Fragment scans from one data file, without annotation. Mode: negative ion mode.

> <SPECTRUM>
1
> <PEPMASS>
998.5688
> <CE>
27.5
Peak m/z  INTENSITY
-------------------
70.3628   100
73.8267   34
73.9512   37
87.4514   32
99.6254   33
194.0341  31
357.5455  31
399.1423  36

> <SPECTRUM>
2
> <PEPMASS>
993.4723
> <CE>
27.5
Peak m/z  INTENSITY
-------------------
79.9573   5
96.9600   100

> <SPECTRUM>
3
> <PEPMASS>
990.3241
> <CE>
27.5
Peak m/z  INTENSITY
-------------------
71.0138   1
73.0294   2
101.0243  1
121.0294  2
147.0450  1
149.0244  1
150.0323  4
158.0373  2
159.0451  6
160.0529  20
161.0607  6
163.0401  4
164.0478  5
173.0607  3
175.0763  21
177.0555  5
178.0633  6
192.0790  1
193.0869  2
329.1391  100
330.1424  4
359.1498  20
360.1536  1
563.2138  2

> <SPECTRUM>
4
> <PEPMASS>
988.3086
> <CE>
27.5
Peak m/z  INTENSITY
-------------------
71.0138   2
73.0295   3
101.0245  2
121.0295  3
175.0400  4
190.0632  2
222.0527  3
253.0863  2
263.0710  3
267.0658  2
269.0821  4
279.0663  4
281.0815  8
291.0671  2
293.0818  3
294.0893  4
297.0769  21
308.1055  3
309.0768  29
309.1130  11
312.1002  21
323.0923  7
324.1000  26
327.1235  100
328.1264  5
339.1234  83
340.1273  5
357.1340  2

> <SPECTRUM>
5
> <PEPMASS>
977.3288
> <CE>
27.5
Peak m/z  INTENSITY
-------------------
71.0138   2
101.0243  1
224.0470  1
252.0425  2
253.0503  100
254.0536  5
295.0609  1
371.2069  1
389.2177  3
431.2283  3

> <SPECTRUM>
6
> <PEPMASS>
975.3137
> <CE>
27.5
Peak m/z  INTENSITY
-------------------
71.0137   1
133.0295  2
268.0373  7
269.0451  100
270.0485  5
311.0557  7
383.0766  3

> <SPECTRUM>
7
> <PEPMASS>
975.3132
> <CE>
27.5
Peak m/z  INTENSITY
-------------------
209.0608  1
224.0475  1
252.0428  1
253.0504  100
254.0537  5
295.0611  1
369.1916  2
429.2122  2

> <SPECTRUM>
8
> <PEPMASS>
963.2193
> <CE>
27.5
Peak m/z  INTENSITY
-------------------
133.0292  1
224.0474  1
252.0428  1
253.0503  100
254.0537  5
285.0402  4
295.0616  1
297.0399  4
298.0479  20
299.0535  1
309.0398  1
313.0706  1
341.0661  19
342.0698  1
353.0659  1
371.0767  5
461.1095  32
462.1132  2

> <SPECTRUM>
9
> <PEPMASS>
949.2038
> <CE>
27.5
Peak m/z  INTENSITY
-------------------
107.0139  1
133.0295  5
151.0037  2
175.0401  1
199.0400  1
253.0505  41
254.0534  2
256.0370  2
284.0325  29
285.0403  63
286.0443  3
297.0404  4
298.0481  3
299.0554  4
311.0564  2
327.0508  26
328.0536  1
339.0514  1
357.0616  8
447.0929  100
448.0965  7
473.1097  2

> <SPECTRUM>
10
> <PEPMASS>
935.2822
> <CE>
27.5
Peak m/z  INTENSITY
-------------------
71.0138   2
85.0295   2
99.0089   1
107.0139  1
113.0245  2
133.0294  5
149.0246  1
151.0036  3
175.0395  2
199.0398  2
217.0502  1
253.0504  7
254.0538  4
255.0562  1
285.0402  100
286.0437  6
327.0504  1
357.0603  1
461.0722  58
462.0754  4

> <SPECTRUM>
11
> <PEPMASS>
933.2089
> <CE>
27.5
Peak m/z  INTENSITY
-------------------
117.0346  4
121.0296  1
135.0452  1
149.0245  1
159.0452  1
161.0244  2
163.0402  2
197.0596  1
224.0479  1
225.0556  1
239.0704  1
252.0428  2
253.0503  100
254.0539  6
268.0376  1
269.0453  2
281.0453  3
282.0529  2
283.0609  30
284.0642  2
293.0452  1
295.0611  3
311.0558  55
312.0596  3
323.0557  3
341.0661  9
431.0978  78
432.1014  5

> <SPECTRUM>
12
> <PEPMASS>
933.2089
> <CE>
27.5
Peak m/z  INTENSITY
-------------------
117.0346  4
121.0294  1
135.0444  1
159.0448  1
161.0240  2
163.0401  2
209.0609  1
224.0483  1
252.0429  1
253.0503  100
254.0539  6
268.0377  2
269.0455  3
281.0455  2
282.0534  1
283.0610  28
284.0646  1
293.0446  1
295.0605  2
311.0559  51
312.0598  3
323.0567  3
341.0661  8
431.0978  73
432.1010  5

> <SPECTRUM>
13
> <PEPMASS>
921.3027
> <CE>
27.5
Peak m/z  INTENSITY
-------------------
109.0295  1
125.0241  1
133.0294  10
135.0450  1
163.0034  1
163.0400  2
165.0189  1
175.0395  2
191.0347  1
193.0138  2
199.0397  1
253.0509  1
269.0451  1
284.0324  8
285.0404  7
297.0402  13
298.0474  8
299.0557  16
311.0558  4
327.0506  88
328.0543  6
339.0514  3
357.0614  25
358.0645  1
369.0623  2
431.0991  2
447.0928  100
448.0962  6

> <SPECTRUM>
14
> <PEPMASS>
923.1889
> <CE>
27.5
Peak m/z  INTENSITY
-------------------
77.0397   1
117.0346  3
159.0452  1
161.0245  1
239.0717  1
269.0451  3
281.0452  4
282.0527  2
283.0610  35
284.0636  2
293.0455  1
295.0612  3
311.0559  58
312.0593  3
314.0437  2
323.0555  6
327.0515  1
341.0662  17
342.0702  1
353.0660  2
357.0620  1
431.0978  5
447.0899  2
448.0962  1
475.0878  100
476.0905  6

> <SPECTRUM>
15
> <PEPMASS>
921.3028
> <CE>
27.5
Peak m/z  INTENSITY
-------------------
109.0297  1
133.0294  10
135.0452  1
147.0449  1
149.0243  1
161.0241  1
163.0038  1
163.0401  3
165.0189  2
175.0399  2
191.0344  2
193.0139  1
199.0403  1
201.0191  1
284.0323  8
285.0401  6
297.0402  13
298.0474  8
299.0557  16
311.0558  2
327.0505  91
328.0541  6
339.0504  3
357.0612  25
358.0644  1
369.0611  3
447.0927  100
448.0963  9

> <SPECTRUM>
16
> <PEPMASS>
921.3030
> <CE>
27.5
Peak m/z  INTENSITY
-------------------
109.0293  1
121.0297  1
125.0245  1
133.0294  9
135.0452  1
149.0242  1
163.0027  1
163.0399  2
165.0190  1
175.0398  2
191.0351  2
193.0143  1
199.0403  1
269.0448  1
284.0324  7
285.0403  6
297.0402  12
298.0478  7
299.0558  15
311.0565  2
327.0507  88
328.0542  5
339.0508  3
357.0614  25
358.0656  1
369.0619  2
447.0928  100
448.0965  7

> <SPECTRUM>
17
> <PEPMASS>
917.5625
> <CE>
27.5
Peak m/z  INTENSITY
-------------------
71.0138   2
96.9598   1
101.0245  1
121.1024  15
125.0969  1
171.1026  37
183.1385  1
185.1180  2
211.1338  7
231.2118  4
275.2013  77
276.2050  3
277.2172  3
293.2120  100
294.2154  6
387.2547  2
405.2634  1
623.3425  11
624.3466  1

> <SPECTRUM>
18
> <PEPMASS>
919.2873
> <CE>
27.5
Peak m/z  INTENSITY
-------------------
71.0136   1
73.0293   1
101.0246  1
109.0296  2
113.0245  1
121.0295  1
133.0294  10
149.0240  1
163.0399  3
165.0188  2
175.0398  2
191.0347  1
193.0141  1
284.0322  8
285.0402  6
297.0403  12
298.0473  7
299.0557  16
311.0550  2
325.0346  1
327.0506  86
328.0540  5
339.0510  3
357.0613  23
358.0652  1
369.0596  2
447.0927  100
448.0969  8

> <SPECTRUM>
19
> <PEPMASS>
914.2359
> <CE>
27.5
Peak m/z  INTENSITY
-------------------
71.0138   3
73.0295   1
85.0295   2
101.0242  2
113.0245  4
135.0087  1
148.0167  1
184.0530  1
211.0398  4
239.0348  3
240.0427  3
267.0297  2
268.0374  49
269.0414  3
283.0609  100
284.0645  6
325.0713  3

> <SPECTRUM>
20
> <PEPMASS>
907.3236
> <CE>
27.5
Peak m/z  INTENSITY
-------------------
107.0138  1
133.0294  7
149.0245  1
151.0036  5
175.0398  3
199.0402  2
241.0508  1
256.0379  2
284.0325  5
285.0403  100
286.0437  7
287.0493  1
297.0403  3
298.0476  1
299.0555  2
327.0507  17
328.0542  2
357.0613  7
447.0929  74
448.0962  7
449.1025  2

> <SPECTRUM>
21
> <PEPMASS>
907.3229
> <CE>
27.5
Peak m/z  INTENSITY
-------------------
71.0138   3
85.0295   2
93.0343   1
101.0245  2
113.0242  1
117.0347  5
121.0295  1
135.0450  1
149.0241  2
161.0244  3
163.0399  3
191.0347  1
253.0501  6
268.0390  2
269.0461  2
281.0452  3
282.0531  2
283.0612  36
284.0641  3
293.0458  2
311.0559  67
312.0599  5
323.0566  4
341.0663  9
371.2083  2
389.2182  4
431.0979  100
432.1014  9

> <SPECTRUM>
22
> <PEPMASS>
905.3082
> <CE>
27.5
Peak m/z  INTENSITY
-------------------
133.0294  6
149.0240  1
151.0034  4
175.0399  2
199.0402  2
217.0504  1
256.0379  2
284.0324  4
285.0402  100
286.0438  5
297.0400  2
298.0470  1
299.0556  2
327.0505  13
357.0611  5
447.0927  71
448.0960  6

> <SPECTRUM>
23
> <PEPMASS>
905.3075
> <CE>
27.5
Peak m/z  INTENSITY
-------------------
96.9601   2
109.0294  2
133.0295  10
149.0241  2
161.0249  2
163.0036  2
163.0397  2
175.0397  2
225.0555  2
253.0501  2
268.0371  2
269.0453  35
270.0485  5
284.0325  7
285.0398  11
297.0400  19
298.0475  9
299.0557  14
311.0556  6
327.0506  100
328.0534  7
339.0518  3
357.0613  46
358.0652  3
369.0610  4
383.0764  2
447.0927  61
448.0950  5

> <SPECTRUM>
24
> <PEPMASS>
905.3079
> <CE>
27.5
Peak m/z  INTENSITY
-------------------
71.0138   2
77.0396   1
101.0244  1
117.0347  6
121.0296  1
135.0448  1
149.0247  2
159.0447  1
161.0244  3
163.0400  2
191.0343  1
239.0702  1
268.0372  2
269.0454  3
281.0453  4
282.0529  3
283.0610  35
284.0642  2
293.0444  1
295.0608  2
311.0560  69
312.0594  4
323.0558  4
341.0664  15
387.2025  2
429.2121  2
431.0979  100
432.1012  8

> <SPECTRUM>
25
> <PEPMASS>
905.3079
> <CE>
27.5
Peak m/z  INTENSITY
-------------------
71.0138   2
77.0396   1
101.0244  1
117.0347  6
121.0296  1
135.0448  1
149.0247  2
159.0447  1
161.0244  3
163.0400  2
191.0343  1
239.0702  1
268.0372  2
269.0454  3
281.0453  4
282.0529  3
283.0610  35
284.0642  2
293.0444  1
295.0608  2
311.0560  69
312.0594  4
323.0558  4
341.0664  15
387.2025  2
429.2121  2
431.0979  100
432.1012  8

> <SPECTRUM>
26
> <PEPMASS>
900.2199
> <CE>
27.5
Peak m/z  INTENSITY
-------------------
71.0138   2
73.0295   2
77.0397   2
96.9600   1
101.0244  2
113.0245  2
117.0347  6
121.0293  2
161.0246  2
239.0715  2
269.0453  6
281.0456  9
282.0514  2
283.0609  50
284.0652  3
293.0445  3
295.0605  6
311.0558  82
312.0593  6
314.0430  1
323.0557  12
341.0662  24
342.0701  2
353.0668  1
413.0870  5
431.0971  5
473.1085  100
474.1117  9

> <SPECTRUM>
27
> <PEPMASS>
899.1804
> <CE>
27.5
Peak m/z  INTENSITY
-------------------
117.0345  4
121.0294  1
149.0244  1
159.0451  1
161.0240  2
163.0400  2
239.0705  1
268.0373  2
269.0448  2
281.0451  2
282.0533  2
283.0610  30
284.0652  2
293.0457  1
295.0607  1
311.0559  64
312.0596  5
323.0562  3
341.0663  10
431.0979  100
432.1014  8

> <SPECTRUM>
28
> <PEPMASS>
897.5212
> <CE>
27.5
Peak m/z  INTENSITY
-------------------
69.0345   2
71.0138   4
89.0245   2
97.0295   5
101.0246  3
111.0817  3
113.0246  2
137.0971  2
161.0456  2
163.1130  2
165.1284  5
171.1027  5
181.1234  2
197.1182  18
209.1178  3
211.1337  5
227.1287  4
235.0820  2
247.2063  4
253.0927  17
273.1857  2
291.1965  42
292.1992  3
309.2069  100
310.2104  6
527.2852  2
545.2964  6
601.4100  3

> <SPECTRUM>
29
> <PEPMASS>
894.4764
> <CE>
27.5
Peak m/z  INTENSITY
-------------------
71.0138   4
101.0244  2
121.0295  2
135.0454  4
147.0452  5
151.0633  1
159.0448  4
160.0398  2
174.0562  5
175.0636  60
176.0678  2
189.0556  5
203.0718  5
211.1336  6
219.0898  22
277.2171  10
300.1604  50
301.1632  3
316.1891  2
318.1706  12
326.1762  2
344.1862  50
345.1903  4
362.1972  12
598.2862  12
814.4710  6
858.5001  100
859.5016  19

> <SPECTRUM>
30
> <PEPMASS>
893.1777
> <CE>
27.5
Peak m/z  INTENSITY
-------------------
71.0138   2
85.0295   2
99.0087   1
107.0138  1
113.0245  2
133.0294  5
149.0244  2
151.0036  3
175.0399  2
199.0397  2
217.0504  1
285.0403  100
286.0436  6
327.0500  1
461.0722  52
462.0757  5

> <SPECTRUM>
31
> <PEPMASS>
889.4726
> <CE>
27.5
Peak m/z  INTENSITY
-------------------
61.9882   16
89.0246   10
96.9600   18
99.9263   9
116.9283  44
171.1026  16
190.8800  9
209.1186  13
235.0814  12
253.0918  34
262.2939  8
289.1811  26
307.1905  26
309.2068  29
325.2017  28
327.2181  46
463.6647  9
473.8331  10
545.2971  9
563.3085  14
853.4861  16
889.4695  100

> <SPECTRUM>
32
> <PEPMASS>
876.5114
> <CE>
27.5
Peak m/z  INTENSITY
-------------------
71.0138   2
121.0297  3
135.0452  4
147.0450  5
151.0639  2
152.0715  2
159.0449  5
174.0558  6
175.0396  3
175.0637  74
176.0681  3
189.0557  7
203.0714  7
211.1339  6
219.0898  31
277.2170  12
300.1605  60
301.1645  3
318.1706  13
344.1863  64
345.1898  5
362.1972  15
554.2594  2
598.2867  16
599.2903  2
814.4737  7
858.5003  100
859.5035  18

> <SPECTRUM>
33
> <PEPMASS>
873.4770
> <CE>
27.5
Peak m/z  INTENSITY
-------------------
125.8649  5
171.1034  6
188.9807  4
197.1183  9
211.1344  5
253.0934  16
255.3051  5
291.1953  31
309.2068  100
310.2107  12
543.3237  5
545.2973  13
873.4794  68

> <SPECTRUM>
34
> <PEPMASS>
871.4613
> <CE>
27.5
Peak m/z  INTENSITY
-------------------
61.9882   22
68.9956   34
77.9093   15
96.9602   44
112.9855  17
154.0276  14
179.2265  18
235.0813  19
253.0919  17
289.1806  27
307.1902  48
309.2071  53
347.9170  15
357.1693  19
545.2974  20
871.4623  100

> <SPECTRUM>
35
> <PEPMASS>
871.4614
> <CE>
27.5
Peak m/z  INTENSITY
-------------------
61.9883   29
68.9958   100
96.9601   56
112.9855  84
116.9284  18
118.9723  15
277.2180  17
289.1804  29
291.1946  33
307.1903  48
309.2067  62
456.0119  16
871.4606  96

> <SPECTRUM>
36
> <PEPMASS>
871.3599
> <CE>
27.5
Peak m/z  INTENSITY
-------------------
71.0138   8
73.0294   2
83.0139   1
85.0296   3
89.0245   1
96.9600   2
101.0243  4
113.0245  2
148.0530  99
149.0560  3
161.0455  3
163.0764  100
164.0798  4
203.0560  7
367.1399  2
373.2229  2
415.2336  3

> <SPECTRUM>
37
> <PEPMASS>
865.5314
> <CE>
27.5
Peak m/z  INTENSITY
-------------------
61.9879   2
71.0138   5
85.0295   1
89.0244   2
97.0296   3
101.0243  3
113.0244  2
137.0970  1
161.0460  1
165.1282  1
171.1030  3
183.1382  1
195.1387  2
221.1537  2
235.0823  8
247.2067  2
253.0926  15
273.1866  2
277.2170  100
278.2211  5
291.1964  23
292.2007  1
309.2068  56
310.2092  5
513.3046  1
527.2841  2
545.2938  1
569.4209  1

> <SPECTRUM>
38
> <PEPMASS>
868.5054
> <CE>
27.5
Peak m/z  INTENSITY
-------------------
61.9883   100

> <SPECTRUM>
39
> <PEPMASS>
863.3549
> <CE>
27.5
Peak m/z  INTENSITY
-------------------
71.0138   2
89.0243   1
101.0244  1
135.0452  7
163.0399  65
164.0433  2
178.0633  62
179.0675  2
193.0867  100
194.0900  4
283.0602  1
311.0563  2
421.2070  2

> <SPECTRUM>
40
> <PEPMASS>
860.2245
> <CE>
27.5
Peak m/z  INTENSITY
-------------------
88.0404   8
115.0037  2
132.0302  10
133.0293  5
175.0400  1
250.0723  5
297.0412  2
298.0484  4
299.0543  2
311.0561  3
312.0636  5
313.0716  5
327.0502  3
339.0506  6
341.0673  3
353.0661  2
369.0610  27
370.0622  2
381.0609  3
399.0715  20
400.0743  2
411.0718  3
429.0814  5
489.1031  10
490.1066  2
519.1133  3
609.1454  100
610.1491  13

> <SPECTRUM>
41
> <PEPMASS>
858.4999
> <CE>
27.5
Peak m/z  INTENSITY
-------------------
71.0137   3
101.0244  2
121.0296  3
135.0454  6
147.0452  7
151.0641  4
159.0453  9
174.0558  9
175.0395  3
175.0637  88
176.0681  4
189.0558  8
201.0551  2
203.0713  8
211.1337  14
219.0899  36
277.2170  19
300.1606  72
301.1659  5
318.1710  16
326.1772  3
344.1864  85
345.1903  6
362.1975  19
580.2776  3
598.2869  25
814.4722  9
858.5002  100

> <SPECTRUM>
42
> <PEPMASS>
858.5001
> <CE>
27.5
Peak m/z  INTENSITY
-------------------
71.0139   4
121.0295  4
135.0451  6
147.0451  6
151.0637  5
159.0450  8
174.0561  8
175.0393  4
175.0637  83
176.0690  4
189.0555  8
203.0714  8
211.1339  16
219.0898  37
277.2173  9
300.1606  69
301.1657  5
318.1710  30
326.1759  4
344.1864  71
345.1894  6
362.1971  28
554.2584  3
580.2744  3
598.2867  45
599.2902  6
814.4767  9
858.5004  100

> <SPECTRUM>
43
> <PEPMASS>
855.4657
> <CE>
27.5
Peak m/z  INTENSITY
-------------------
83.9247   17
84.9403   19
96.9600   96
98.9558   44
113.1366  17
133.9008  17
289.1798  41
293.2117  36
307.1921  23
388.0971  19
855.4602  100

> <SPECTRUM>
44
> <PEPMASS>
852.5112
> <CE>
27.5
Peak m/z  INTENSITY
-------------------
61.9883   100

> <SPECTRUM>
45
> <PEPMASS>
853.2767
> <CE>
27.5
Peak m/z  INTENSITY
-------------------
71.0138   5
73.0295   2
85.0293   2
101.0245  1
113.0246  1
135.0453  2
147.0452  1
148.0530  93
149.0562  4
161.0458  1
163.0402  19
163.0765  100
164.0797  4
178.0635  18
193.0869  24
194.0906  1
203.0559  5
367.1390  1

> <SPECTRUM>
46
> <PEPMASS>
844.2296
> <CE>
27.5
Peak m/z  INTENSITY
-------------------
71.0137   2
88.0403   25
114.0196  2
115.0036  5
117.0347  3
132.0302  32
135.0453  3
250.0717  26
251.0740  1
283.0614  2
295.0607  2
296.0683  2
297.0765  12
311.0553  3
323.0543  2
325.0714  4
328.0574  2
353.0661  29
354.0699  2
365.0657  2
383.0765  16
384.0791  1
395.0799  2
413.0869  2
473.1080  7
503.1183  1
593.1505  100
594.1528  11

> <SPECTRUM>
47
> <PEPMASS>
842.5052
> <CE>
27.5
Peak m/z  INTENSITY
-------------------
59.0139   1
71.0138   1
122.0372  2
123.0454  2
135.0452  6
147.0327  4
149.0484  2
159.0453  2
162.0560  100
163.0594  3
277.2170  9
328.1915  38
329.1948  3
346.2020  13
347.2046  1
564.2813  1
582.2917  12
583.2958  1
842.5051  27

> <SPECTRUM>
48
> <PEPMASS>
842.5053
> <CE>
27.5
Peak m/z  INTENSITY
-------------------
59.0138   2
71.0139   2
122.0379  2
123.0455  2
135.0453  6
147.0327  4
149.0483  2
160.0402  1
162.0560  100
163.0596  3
277.2167  4
328.1915  30
329.1972  3
346.2018  21
347.2048  2
564.2792  1
582.2914  21
583.2957  2
842.5049  27

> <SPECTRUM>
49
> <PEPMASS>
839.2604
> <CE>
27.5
Peak m/z  INTENSITY
-------------------
59.0138   2
109.0294  1
121.0293  1
133.0294  10
135.0453  1
147.0449  1
149.0244  1
163.0038  2
163.0400  2
165.0183  1
175.0396  2
191.0345  2
193.0141  1
284.0322  8
285.0401  7
297.0402  13
298.0475  7
299.0555  16
311.0567  2
325.0346  1
327.0505  91
328.0543  7
339.0505  3
357.0612  24
358.0650  2
369.0599  2
447.0926  100
448.0958  10

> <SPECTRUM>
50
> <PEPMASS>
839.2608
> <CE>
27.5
Peak m/z  INTENSITY
-------------------
109.0295  2
121.0296  2
133.0295  11
135.0451  1
149.0243  1
163.0035  2
163.0399  3
165.0192  1
175.0399  3
177.0191  1
191.0348  2
193.0135  2
253.0495  2
284.0323  9
285.0399  7
297.0402  15
298.0474  9
299.0557  17
311.0563  2
325.0348  1
327.0507  100
328.0542  8
339.0511  3
357.0614  26
358.0643  2
369.0588  3
447.0928  94
448.0962  11

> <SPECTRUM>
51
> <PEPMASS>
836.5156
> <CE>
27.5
Peak m/z  INTENSITY
-------------------
61.9882   100

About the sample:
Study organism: Erythrina variegata
Acquired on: Q Exactive
Project: Reference metabolome of Erythrina variegata, several tissues, redundant spectra removed
